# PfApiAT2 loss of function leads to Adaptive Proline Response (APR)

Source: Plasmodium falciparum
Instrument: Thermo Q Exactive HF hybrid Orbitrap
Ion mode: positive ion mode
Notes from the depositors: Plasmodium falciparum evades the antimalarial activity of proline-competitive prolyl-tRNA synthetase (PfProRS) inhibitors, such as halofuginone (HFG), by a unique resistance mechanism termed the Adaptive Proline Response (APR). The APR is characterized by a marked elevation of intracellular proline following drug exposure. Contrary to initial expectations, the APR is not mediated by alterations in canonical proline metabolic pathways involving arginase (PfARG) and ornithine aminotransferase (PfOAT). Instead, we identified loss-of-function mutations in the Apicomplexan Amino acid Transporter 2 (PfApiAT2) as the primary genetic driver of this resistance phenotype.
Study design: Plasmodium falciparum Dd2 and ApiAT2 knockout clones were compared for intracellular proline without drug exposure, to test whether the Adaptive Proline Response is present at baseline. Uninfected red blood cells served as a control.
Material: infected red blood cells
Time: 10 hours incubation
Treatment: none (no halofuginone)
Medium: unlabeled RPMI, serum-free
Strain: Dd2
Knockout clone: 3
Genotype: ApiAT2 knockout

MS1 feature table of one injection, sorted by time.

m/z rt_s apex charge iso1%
792.998 836 3.5e5 - -
758.246 836 3.3e5 - -
688.682 836 1.1e6 - -
756.999 836 7.9e5 - -
688.318 836 7.7e5 - -
658.436 836 6.0e5 - -
796.737 836 6.0e5 - -
796.052 836 5.7e5 - -
688.910 836 5.6e5 - -
758.546 836 4.0e5 - -
798.052 836 3.8e5 - -
719.141 836 3.5e5 - -
631.169 836 2.8e5 - -
688.227 836 2.6e5 - -
760.148 836 2.6e5 - -
657.918 836 2.5e5 - -
721.524 836 1.3e6 - -
757.048 836 1.1e6 - -
720.332 836 4.9e5 - -
794.945 836 4.8e5 - -
719.044 836 2.5e5 - -
765.452 837 4.9e5 - -
755.399 837 3.6e5 - -
757.800 837 3.5e5 - -
795.418 837 3.4e5 - -
795.473 837 3.0e5 - -
752.942 837 3.0e5 - -
686.679 837 3.0e5 - -
721.762 837 2.3e5 - -
792.519 837 2.2e5 - -
688.454 837 1.6e6 - -
721.714 837 4.8e5 - -
687.862 837 4.4e5 - -
755.637 837 4.2e5 - -
719.620 837 3.2e5 - -
719.332 837 2.6e5 - -
797.998 837 3.5e5 - -
658.523 837 7.7e5 - -
794.571 837 7.1e5 - -
796.474 837 5.6e5 - -
